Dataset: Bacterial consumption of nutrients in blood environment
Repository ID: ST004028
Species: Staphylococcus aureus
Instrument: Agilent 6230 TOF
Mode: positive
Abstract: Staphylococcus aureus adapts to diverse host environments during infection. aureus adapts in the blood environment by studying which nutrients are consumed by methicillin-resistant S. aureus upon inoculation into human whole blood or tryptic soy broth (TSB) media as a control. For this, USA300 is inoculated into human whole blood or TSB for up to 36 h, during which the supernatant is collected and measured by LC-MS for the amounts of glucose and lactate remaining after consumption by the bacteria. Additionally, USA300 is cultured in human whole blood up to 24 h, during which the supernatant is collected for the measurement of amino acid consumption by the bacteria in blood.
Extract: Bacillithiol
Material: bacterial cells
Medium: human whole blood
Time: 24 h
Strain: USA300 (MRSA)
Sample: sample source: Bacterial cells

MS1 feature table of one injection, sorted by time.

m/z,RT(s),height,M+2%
459.316,124,8.7e3,-
482.396,124,8.7e3,-
411.043,124,7.8e3,-
155.070,125,1.1e4,-
490.321,126,9.5e3,-
201.160,127,1.4e4,-
307.049,127,9.2e3,-
123.091,128,4.3e4,-
537.173,128,3.5e4,-
427.114,128,2.0e4,-
559.154,128,8.0e3,-
266.200,129,4.1e4,-
210.137,129,2.8e4,-
719.541,130,2.0e4,-
56.049,131,9.3e3,-
188.129,131,8.8e3,-
467.122,132,1.5e4,-
356.067,132,1.4e4,-
539.212,133,1.8e4,-
173.119,133,1.1e4,-
174.128,133,1.1e4,-
220.029,133,1.1e4,-
161.130,133,9.6e3,-
282.152,133,8.9e3,-
217.089,134,4.0e4,-
145.025,134,3.9e4,-
200.065,134,3.8e4,-
181.040,134,3.3e4,-
468.112,134,3.0e4,-
203.070,134,2.7e4,-
80.973,134,2.0e4,-
187.042,134,1.9e4,-
328.288,134,1.9e4,-
349.151,134,1.8e4,-
305.171,134,1.7e4,-
395.084,134,1.5e4,-
391.294,134,1.5e4,-
177.141,134,1.4e4,-
236.009,134,1.3e4,-
256.091,134,9.4e3,-
314.306,134,9.1e3,-
153.103,135,4.9e4,-
144.982,135,2.8e4,-
155.084,135,1.8e4,-
322.186,135,1.5e4,-
279.163,135,1.1e4,-
301.073,135,9.4e3,-
235.143,135,9.4e3,-
336.324,135,9.2e3,-
458.074,135,9.1e3,-
342.335,135,9.1e3,-
145.097,135,9.0e3,-
459.326,135,8.1e3,-
496.307,136,2.1e4,-
185.095,136,1.8e4,-
599.405,137,2.1e4,-
397.220,137,1.6e4,-
702.538,138,1.2e4,-
348.147,138,9.4e3,-
533.254,139,1.2e4,-
434.255,139,8.7e3,-
520.388,140,2.5e4,-
474.380,140,2.1e4,-
139.117,140,2.1e4,-
237.120,140,1.5e4,-
219.104,140,1.3e4,-
372.260,140,1.2e4,-
182.109,140,1.0e4,-
225.107,140,9.9e3,-
595.349,140,9.7e3,-
295.212,140,9.2e3,-
209.109,140,8.2e3,-
513.379,140,7.9e3,-
90.089,140,7.9e3,-
311.045,141,2.9e4,-
123.063,141,2.7e4,-
211.135,141,2.1e4,-
123.094,141,1.7e4,-
522.370,141,1.7e4,-
296.135,141,1.0e4,-
397.080,142,4.3e4,-
320.096,142,3.4e4,-
261.135,142,3.3e4,-
256.178,142,1.8e4,-
214.255,142,9.1e3,-
80.979,142,8.1e3,-
175.004,143,5.4e4,-
393.158,143,5.2e4,-
419.055,143,1.3e4,-
466.327,143,9.4e3,-
450.415,143,8.1e3,-
381.087,144,3.5e4,-
482.279,144,2.8e4,-
271.101,144,9.4e3,-
651.450,144,7.9e3,-
780.590,145,2.5e4,-
151.071,145,1.5e4,-
322.189,145,1.4e4,-
80.975,146,1.6e4,-
262.064,147,2.8e4,-
173.059,147,2.6e4,-
358.141,147,1.8e4,-
356.124,147,1.1e4,-
154.028,147,1.0e4,-
144.116,147,9.4e3,-
478.306,147,9.2e3,-
353.991,147,8.9e3,-
169.098,148,2.2e4,-
408.181,148,1.3e4,-
352.120,148,1.2e4,-
299.059,148,1.2e4,-
280.156,148,1.1e4,-
179.160,148,8.6e3,-
323.067,148,8.5e3,-
470.111,148,7.9e3,-
512.111,148,7.9e3,-
186.075,149,4.6e4,-
349.149,149,2.2e4,-
145.098,149,1.6e4,-
412.188,149,1.2e4,-
173.117,149,1.0e4,-
348.148,149,9.7e3,-
295.216,150,9.7e3,-
361.231,150,9.0e3,-
376.056,151,3.1e4,-
501.071,151,2.2e4,-
773.083,151,1.7e4,-
523.054,151,1.6e4,-
398.039,151,1.4e4,-
626.085,151,1.2e4,-
644.558,151,1.2e4,-
252.049,151,1.2e4,-
298.060,151,1.0e4,-
414.035,151,9.4e3,-
636.084,151,8.0e3,-
297.063,152,5.3e4,-
224.002,152,3.7e4,-
131.108,152,3.0e4,-
386.057,152,2.9e4,-
253.039,152,1.5e4,-
225.098,152,1.2e4,-
127.029,152,1.1e4,-
245.115,152,9.4e3,-
495.077,152,9.3e3,-
273.024,152,9.1e3,-
474.031,152,8.1e3,-
116.067,153,4.7e4,-
185.094,153,4.1e4,-
93.091,153,1.3e4,-
511.071,153,1.2e4,-
368.045,153,1.0e4,-
116.115,154,4.1e4,-
73.066,154,3.6e4,-
369.355,154,3.4e4,-
83.060,154,3.3e4,-
284.298,154,1.9e4,-
135.106,154,1.7e4,-
410.053,155,4.3e4,-
412.049,155,2.5e4,-
216.198,155,2.4e4,-
237.152,155,1.1e4,-
460.326,155,1.0e4,-
270.109,155,9.3e3,-
218.157,156,2.1e4,-
206.141,156,1.4e4,-
177.148,156,1.4e4,-
300.208,156,1.3e4,-
235.147,156,1.1e4,-
361.238,156,9.9e3,-
181.109,156,8.9e3,-
447.344,156,8.7e3,-
305.167,157,4.0e4,-
107.105,157,3.6e4,-
266.074,157,2.5e4,-
391.290,157,2.0e4,-
85.080,157,1.8e4,-
144.119,157,1.1e4,-
70.065,157,1.0e4,-
381.094,157,1.0e4,-
159.110,157,9.5e3,-
273.173,157,9.2e3,-
450.412,157,8.9e3,-
183.083,158,3.7e4,-
162.144,158,2.6e4,-
301.074,158,2.2e4,-
173.122,158,1.6e4,-
187.044,158,1.5e4,-
55.051,158,1.1e4,-
459.324,158,1.1e4,-
746.567,158,1.1e4,-
244.196,158,9.7e3,-
616.141,158,9.4e3,-
361.234,158,8.8e3,-
278.216,159,5.4e4,-
148.129,159,4.4e4,-
226.122,159,2.8e4,-
279.164,159,2.4e4,-
502.297,159,2.2e4,-
429.331,159,1.9e4,-
256.268,159,1.8e4,-
